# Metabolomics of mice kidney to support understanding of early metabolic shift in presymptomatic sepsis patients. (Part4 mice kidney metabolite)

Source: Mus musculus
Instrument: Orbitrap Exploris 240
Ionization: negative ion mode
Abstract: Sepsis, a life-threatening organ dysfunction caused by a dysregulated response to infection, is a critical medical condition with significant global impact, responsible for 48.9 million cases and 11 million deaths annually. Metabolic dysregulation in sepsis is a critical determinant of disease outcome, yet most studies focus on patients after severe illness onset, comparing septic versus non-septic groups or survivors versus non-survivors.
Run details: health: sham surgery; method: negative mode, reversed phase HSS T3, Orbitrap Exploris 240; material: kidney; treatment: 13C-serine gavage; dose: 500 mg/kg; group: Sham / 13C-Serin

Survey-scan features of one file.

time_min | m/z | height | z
0.08 | 200.859 | 5.6e4 | -
0.10 | 347.832 | 4.9e4 | -
0.13 | 257.819 | 6.5e4 | -
0.14 | 161.850 | 2.5e5 | -
0.14 | 197.808 | 1.6e5 | -
0.14 | 195.811 | 1.3e5 | -
0.14 | 199.805 | 8.3e4 | -
0.14 | 255.822 | 6.8e4 | -
0.14 | 177.845 | 4.7e4 | -
0.15 | 169.925 | 8.0e4 | -
0.15 | 224.895 | 6.2e4 | -
0.16 | 213.873 | 9.1e4 | -
0.16 | 157.863 | 4.8e4 | -
0.16 | 179.842 | 4.1e4 | -
0.17 | 230.843 | 4.9e4 | -
0.19 | 167.928 | 2.4e5 | -
0.19 | 213.915 | 1.4e5 | -
0.19 | 133.907 | 1.3e5 | -
0.19 | 123.878 | 9.0e4 | -
0.20 | 165.844 | 8.4e4 | -
0.20 | 145.881 | 6.4e4 | -
0.20 | 293.885 | 4.1e4 | -
0.21 | 163.847 | 2.3e5 | -
0.21 | 209.834 | 2.1e5 | -
0.21 | 129.867 | 1.6e5 | -
0.21 | 148.879 | 1.1e5 | -
0.21 | 143.884 | 8.4e4 | -
0.21 | 228.846 | 7.0e4 | -
0.21 | 242.887 | 6.8e4 | -
0.21 | 210.880 | 4.1e4 | -
0.22 | 187.874 | 1.8e5 | -
0.22 | 219.863 | 1.8e5 | -
0.22 | 123.902 | 1.6e5 | -
0.22 | 91.912 | 1.1e5 | -
0.22 | 238.875 | 9.8e4 | -
0.22 | 122.894 | 5.8e4 | -
0.22 | 173.876 | 4.0e4 | -
0.23 | 252.916 | 8.4e4 | -
0.26 | 179.936 | 2.0e5 | -
0.26 | 233.931 | 1.6e5 | -
0.26 | 143.935 | 1.5e5 | -
0.26 | 236.930 | 1.1e5 | -
0.26 | 234.761 | 7.7e4 | -
0.26 | 230.766 | 7.5e4 | -
0.27 | 159.887 | 5.3e4 | -
0.27 | 263.866 | 5.2e4 | -
0.27 | 646.686 | 4.5e4 | -
0.27 | 161.885 | 4.5e4 | -
0.28 | 348.859 | 2.6e5 | -
0.28 | 138.860 | 6.2e4 | -
0.28 | 660.709 | 5.0e4 | -
0.28 | 420.790 | 4.9e4 | -
0.28 | 509.797 | 4.8e4 | -
0.28 | 172.938 | 4.3e4 | -
0.29 | 656.715 | 2.9e5 | 1
0.29 | 511.793 | 2.9e5 | 1
0.29 | 163.941 | 2.8e5 | -
0.29 | 465.787 | 2.5e5 | 1
0.29 | 461.795 | 1.3e5 | 1
0.29 | 274.859 | 1.2e5 | 1
0.29 | 196.941 | 1.1e5 | -
0.29 | 362.875 | 8.8e4 | -
0.29 | 654.720 | 7.8e4 | 1
0.29 | 188.941 | 7.6e4 | 1
0.29 | 210.885 | 7.5e4 | -
0.29 | 232.931 | 7.2e4 | -
0.29 | 209.927 | 5.9e4 | -
0.29 | 100.904 | 5.7e4 | -
0.29 | 100.953 | 5.6e4 | -
0.29 | 117.936 | 5.6e4 | -
0.29 | 270.866 | 4.9e4 | -
0.29 | 305.870 | 4.6e4 | -
0.29 | 87.925 | 4.6e4 | -
0.29 | 207.919 | 4.5e4 | -
0.29 | 229.937 | 4.1e4 | -
0.29 | 339.838 | 4.0e4 | -
0.31 | 180.900 | 3.0e5 | -
0.31 | 344.866 | 2.8e5 | -
0.31 | 307.856 | 2.1e5 | -
0.31 | 136.910 | 2.1e5 | -
0.31 | 144.943 | 1.7e5 | -
0.31 | 326.830 | 1.7e5 | 1
0.31 | 308.864 | 1.6e5 | -
0.31 | 494.790 | 1.4e5 | 1
0.31 | 102.934 | 1.3e5 | -
0.31 | 182.897 | 1.1e5 | -
0.31 | 349.868 | 1.0e5 | -
0.31 | 100.905 | 9.8e4 | -
0.31 | 554.719 | 9.2e4 | -
0.31 | 145.941 | 9.0e4 | -
0.31 | 611.717 | 8.9e4 | 1
0.31 | 257.914 | 8.5e4 | -
0.31 | 482.790 | 8.3e4 | 1
0.31 | 498.785 | 8.2e4 | 1
0.31 | 148.919 | 7.0e4 | -
0.31 | 334.864 | 6.8e4 | -
0.31 | 335.862 | 6.4e4 | -
0.31 | 342.871 | 6.1e4 | -
0.31 | 262.858 | 5.9e4 | -
0.31 | 189.932 | 5.8e4 | -
0.31 | 346.865 | 5.5e4 | -
0.31 | 316.870 | 5.3e4 | -
0.31 | 330.887 | 5.1e4 | -
0.31 | 321.872 | 4.8e4 | 1
0.31 | 147.939 | 4.8e4 | -
0.31 | 203.906 | 4.6e4 | -
0.31 | 92.920 | 4.6e4 | -
0.31 | 163.929 | 4.4e4 | -
0.32 | 170.941 | 3.2e5 | -
0.32 | 101.941 | 2.3e5 | -
0.32 | 334.838 | 1.1e5 | -
0.32 | 188.933 | 8.7e4 | -
0.32 | 199.936 | 7.8e4 | -
0.32 | 200.933 | 7.3e4 | -
0.32 | 138.907 | 7.2e4 | -
0.32 | 121.913 | 6.1e4 | -
0.32 | 212.882 | 5.9e4 | -
0.32 | 408.789 | 5.4e4 | -
0.32 | 298.835 | 5.4e4 | -
0.32 | 161.926 | 5.2e4 | -
0.32 | 556.719 | 4.6e4 | -
0.32 | 104.929 | 4.3e4 | -
0.32 | 153.900 | 4.2e4 | -
0.33 | 154.947 | 1.6e5 | -
0.33 | 170.871 | 1.2e5 | -
0.33 | 197.940 | 1.1e5 | -
0.33 | 232.764 | 1.0e5 | -
0.33 | 453.786 | 9.0e4 | 1
0.33 | 416.797 | 8.8e4 | -
0.33 | 197.890 | 4.8e4 | -
0.33 | 340.854 | 4.2e4 | -
0.34 | 172.868 | 8.4e4 | -
0.34 | 128.878 | 7.0e4 | -
0.37 | 145.941 | 5.6e4 | -
0.38 | 178.880 | 6.6e4 | -
0.38 | 142.947 | 5.6e4 | -
0.38 | 237.930 | 4.4e4 | -
0.39 | 187.861 | 4.0e4 | -
0.40 | 159.869 | 1.1e5 | -
0.46 | 463.794 | 1.3e5 | -
0.51 | 145.941 | 5.2e4 | -
0.53 | 103.920 | 5.4e4 | -
0.55 | 315.864 | 1.0e5 | -
0.58 | 155.910 | 6.2e4 | -
0.59 | 153.913 | 1.8e5 | -
0.61 | 158.908 | 5.8e4 | -
0.62 | 169.907 | 7.6e4 | -
0.63 | 129.867 | 1.2e5 | -
0.68 | 220.909 | 8.3e4 | -
0.68 | 151.897 | 4.1e4 | -
0.70 | 199.805 | 4.4e4 | -
0.72 | 255.822 | 5.8e4 | -
0.72 | 230.843 | 4.6e4 | -
0.73 | 125.899 | 6.4e4 | -
0.74 | 129.867 | 1.5e5 | -
0.74 | 165.844 | 6.1e4 | -
0.78 | 199.899 | 2.1e5 | -
0.78 | 123.902 | 1.8e5 | -
0.78 | 213.873 | 1.1e5 | -
0.78 | 145.881 | 8.1e4 | -
0.78 | 157.863 | 5.5e4 | -
0.78 | 141.913 | 5.0e4 | -
0.78 | 119.908 | 4.0e4 | -
0.79 | 163.847 | 2.0e5 | -
0.79 | 161.850 | 2.0e5 | -
0.79 | 209.834 | 1.6e5 | -
0.79 | 238.875 | 1.2e5 | -
0.79 | 197.808 | 8.6e4 | -
0.79 | 228.846 | 6.9e4 | -
0.79 | 210.879 | 6.4e4 | -
0.79 | 242.887 | 5.7e4 | -
0.80 | 171.879 | 5.3e4 | -
0.84 | 309.856 | 4.5e4 | -
0.85 | 116.929 | 2.4e5 | -
0.85 | 189.871 | 1.4e5 | -
0.85 | 248.904 | 1.0e5 | -
0.85 | 303.913 | 9.1e4 | -
0.85 | 265.890 | 8.6e4 | -
0.85 | 102.934 | 8.2e4 | -
0.87 | 187.874 | 2.1e5 | -
0.87 | 223.902 | 1.3e5 | -
0.87 | 91.912 | 1.1e5 | -
0.87 | 293.885 | 9.5e4 | -
0.87 | 123.878 | 9.5e4 | -
0.87 | 143.884 | 9.1e4 | -
0.87 | 352.853 | 7.9e4 | -
0.87 | 283.856 | 6.4e4 | -
0.88 | 219.863 | 1.8e5 | -
0.88 | 148.879 | 1.0e5 | -
0.88 | 275.919 | 7.8e4 | -
0.88 | 240.872 | 4.3e4 | -
0.91 | 162.839 | 1.9e5 | -
0.91 | 160.842 | 1.9e5 | -
0.91 | 126.881 | 1.3e5 | -
0.91 | 128.878 | 8.9e4 | -
0.91 | 210.884 | 4.7e4 | -
0.91 | 153.900 | 4.6e4 | -
0.91 | 189.858 | 4.1e4 | -
0.94 | 187.861 | 5.8e4 | -
0.94 | 183.848 | 5.5e4 | -
0.94 | 257.819 | 5.4e4 | -
0.94 | 265.851 | 4.3e4 | -
0.95 | 164.836 | 6.4e4 | -
0.96 | 195.811 | 6.9e4 | -
0.98 | 246.965 | 6.3e4 | -
0.98 | 228.960 | 5.9e4 | -
0.98 | 210.950 | 5.8e4 | -
1.00 | 205.936 | 6.6e4 | -
1.00 | 119.908 | 4.3e4 | -
1.01 | 386.939 | 1.8e5 | 1
1.01 | 434.867 | 1.3e5 | -
1.01 | 275.906 | 1.2e5 | -
1.01 | 548.850 | 9.4e4 | 1
1.01 | 173.926 | 8.9e4 | -
1.01 | 262.930 | 8.4e4 | -
1.01 | 244.964 | 7.2e4 | -
1.01 | 308.906 | 5.9e4 | -
1.01 | 297.878 | 5.7e4 | -
1.01 | 150.954 | 4.4e4 | -
1.01 | 264.927 | 4.4e4 | -
1.01 | 86.994 | 4.2e4 | -
1.01 | 312.917 | 4.2e4 | -
1.02 | 304.871 | 2.8e5 | 1
1.02 | 131.984 | 2.7e5 | 1
1.02 | 418.894 | 2.6e5 | 1
1.02 | 302.874 | 2.5e5 | 1
1.02 | 312.903 | 1.7e5 | -
1.02 | 178.949 | 1.6e5 | -
1.02 | 320.886 | 1.5e5 | -
1.02 | 289.949 | 1.3e5 | -
1.02 | 532.874 | 1.2e5 | 1
1.02 | 516.897 | 1.2e5 | 1
1.02 | 314.900 | 1.2e5 | -
1.02 | 340.946 | 1.1e5 | 1
1.02 | 102.989 | 9.8e4 | -
1.02 | 325.880 | 8.9e4 | -
1.02 | 316.898 | 8.2e4 | -
1.02 | 110.943 | 8.1e4 | -
1.02 | 274.879 | 7.6e4 | -
1.02 | 144.904 | 7.3e4 | -
1.02 | 327.877 | 7.1e4 | -
1.02 | 154.933 | 6.7e4 | -
1.02 | 276.876 | 6.6e4 | -
1.02 | 307.907 | 5.9e4 | -
1.02 | 260.919 | 5.3e4 | -
1.02 | 317.886 | 5.1e4 | -
1.02 | 276.954 | 4.5e4 | -
1.02 | 329.876 | 4.4e4 | -
1.02 | 278.874 | 4.3e4 | -
1.02 | 156.930 | 4.2e4 | -
1.02 | 564.826 | 4.2e4 | -
1.02 | 149.937 | 4.2e4 | -
1.02 | 102.911 | 4.0e4 | -
1.03 | 136.872 | 2.0e5 | -
1.03 | 134.875 | 1.7e5 | -
1.03 | 294.880 | 1.5e5 | 1
1.03 | 180.862 | 9.1e4 | -
1.03 | 178.865 | 7.2e4 | -
1.03 | 182.860 | 4.8e4 | -
1.03 | 138.869 | 4.8e4 | -
1.03 | 276.914 | 4.5e4 | -
1.04 | 170.833 | 2.3e5 | -
1.04 | 168.836 | 1.7e5 | -
1.04 | 172.830 | 1.7e5 | -
1.05 | 226.966 | 2.1e5 | -
1.05 | 161.093 | 1.8e5 | -
1.07 | 259.022 | 6.9e4 | -
1.07 | 323.146 | 4.3e4 | -
1.08 | 145.098 | 3.0e5 | -
1.08 | 344.854 | 2.0e5 | -
1.08 | 258.916 | 1.5e5 | -
1.08 | 326.904 | 1.3e5 | -
1.08 | 394.891 | 1.2e5 | -
1.08 | 196.894 | 8.9e4 | -
1.08 | 192.929 | 6.4e4 | -
1.09 | 130.958 | 3.0e5 | -
1.09 | 176.936 | 2.7e5 | -
1.09 | 194.946 | 1.6e5 | -
1.09 | 146.946 | 1.6e5 | -
1.09 | 98.974 | 1.2e5 | -
1.09 | 159.870 | 1.2e5 | -
1.09 | 328.880 | 8.7e4 | -
1.11 | 216.135 | 9.7e4 | -
1.11 | 241.012 | 8.5e4 | -
1.11 | 258.039 | 6.9e4 | -
1.12 | 120.013 | 1.8e5 | -
1.12 | 199.937 | 1.6e5 | -
1.12 | 203.087 | 1.4e5 | -
1.12 | 201.071 | 1.3e5 | -
1.12 | 203.074 | 8.1e4 | -
1.12 | 179.842 | 6.7e4 | -
1.13 | 79.957 | 2.8e5 | -
1.13 | 257.982 | 2.7e5 | -
1.13 | 307.151 | 2.5e5 | -
1.13 | 221.984 | 2.3e5 | -
1.13 | 127.870 | 2.2e5 | -
1.13 | 165.844 | 2.0e5 | -
1.13 | 273.000 | 1.2e5 | -
1.13 | 85.030 | 1.1e5 | -
1.13 | 125.004 | 7.7e4 | -
1.14 | 178.815 | 3.3e5 | -
1.14 | 101.024 | 2.9e5 | -
1.14 | 72.993 | 2.2e5 | -
1.14 | 157.014 | 1.9e5 | -
1.14 | 88.040 | 1.9e5 | -
1.14 | 180.813 | 1.8e5 | -
1.14 | 125.007 | 1.8e5 | -
1.14 | 115.004 | 1.6e5 | -
1.14 | 269.938 | 1.5e5 | -
1.14 | 176.817 | 1.5e5 | -
1.14 | 73.030 | 5.1e4 | -
1.15 | 133.014 | 2.9e5 | -
1.15 | 191.067 | 1.8e5 | -
1.15 | 255.822 | 1.6e5 | -
1.15 | 257.819 | 1.5e5 | -
1.15 | 205.035 | 1.5e5 | -
1.15 | 387.078 | 1.5e5 | -
1.15 | 229.012 | 1.2e5 | -
1.15 | 71.014 | 1.2e5 | -
1.15 | 239.844 | 1.2e5 | -
1.15 | 111.009 | 1.1e5 | -
1.15 | 310.941 | 8.6e4 | -
1.15 | 223.933 | 7.8e4 | -
1.15 | 138.860 | 7.6e4 | -
1.15 | 210.910 | 6.9e4 | -
1.15 | 225.897 | 5.7e4 | -
1.15 | 176.942 | 4.6e4 | -
1.16 | 129.936 | 2.9e5 | -
1.16 | 142.944 | 2.5e5 | -
1.16 | 170.833 | 2.1e5 | -
1.16 | 215.869 | 1.7e5 | -
1.16 | 214.049 | 1.5e5 | -
1.16 | 177.913 | 1.5e5 | -
1.16 | 196.029 | 1.2e5 | -
1.16 | 221.903 | 1.2e5 | -
1.16 | 241.094 | 1.2e5 | -
1.16 | 218.078 | 1.0e5 | -
1.16 | 274.974 | 1.0e5 | -
1.16 | 85.947 | 9.2e4 | -
1.16 | 246.146 | 7.3e4 | -
1.16 | 122.976 | 7.3e4 | -
1.16 | 203.937 | 6.4e4 | -
1.16 | 159.947 | 5.8e4 | -
1.18 | 217.866 | 1.1e5 | -
1.18 | 289.974 | 9.8e4 | -
1.18 | 233.971 | 9.4e4 | -
1.18 | 201.052 | 9.2e4 | -
1.18 | 217.120 | 9.0e4 | -
1.18 | 274.141 | 7.9e4 | -
1.18 | 100.934 | 7.5e4 | -
1.18 | 99.009 | 7.0e4 | -
1.18 | 161.057 | 6.3e4 | -
1.19 | 204.932 | 1.6e5 | -
1.19 | 307.115 | 9.9e4 | -
1.19 | 127.051 | 6.7e4 | -
1.20 | 155.874 | 1.7e5 | -
1.20 | 258.979 | 1.3e5 | -
1.20 | 91.004 | 1.1e5 | -
1.20 | 217.976 | 9.1e4 | -
1.20 | 225.100 | 7.7e4 | -
1.20 | 302.073 | 7.3e4 | -
1.20 | 299.919 | 6.0e4 | -
1.21 | 399.095 | 3.0e5 | -
1.21 | 219.062 | 2.7e5 | -
1.21 | 242.052 | 1.9e5 | -
1.21 | 202.084 | 1.7e5 | -
1.21 | 235.942 | 1.7e5 | -
1.21 | 129.019 | 1.3e5 | -
1.21 | 322.095 | 1.2e5 | -
1.21 | 253.057 | 9.5e4 | -
1.21 | 156.078 | 8.9e4 | -
1.22 | 245.971 | 3.3e5 | -
1.22 | 381.085 | 3.1e5 | -
1.22 | 189.052 | 2.3e5 | -
1.22 | 302.101 | 2.2e5 | -
1.22 | 124.991 | 2.1e5 | -
1.22 | 315.081 | 1.9e5 | -
1.22 | 221.048 | 1.4e5 | -
1.22 | 293.049 | 1.2e5 | -
1.22 | 242.080 | 1.0e5 | -
1.22 | 366.109 | 9.8e4 | -
1.22 | 147.030 | 8.7e4 | -
1.22 | 147.043 | 8.0e4 | -
1.22 | 237.939 | 6.1e4 | -
1.22 | 168.028 | 5.6e4 | -
1.22 | 171.041 | 5.5e4 | -
1.23 | 353.090 | 3.0e5 | -
1.23 | 152.996 | 2.8e5 | -
1.23 | 286.974 | 2.2e5 | -
1.23 | 347.018 | 2.1e5 | -
1.23 | 295.065 | 1.9e5 | -
1.23 | 253.050 | 1.5e5 | -
1.23 | 244.067 | 1.4e5 | -
1.23 | 387.119 | 1.3e5 | 1
1.23 | 224.803 | 1.1e5 | -
1.23 | 300.040 | 1.1e5 | -
1.23 | 346.010 | 1.0e5 | -
1.23 | 180.060 | 1.0e5 | -
1.23 | 246.073 | 7.5e4 | -
1.23 | 253.979 | 6.4e4 | -
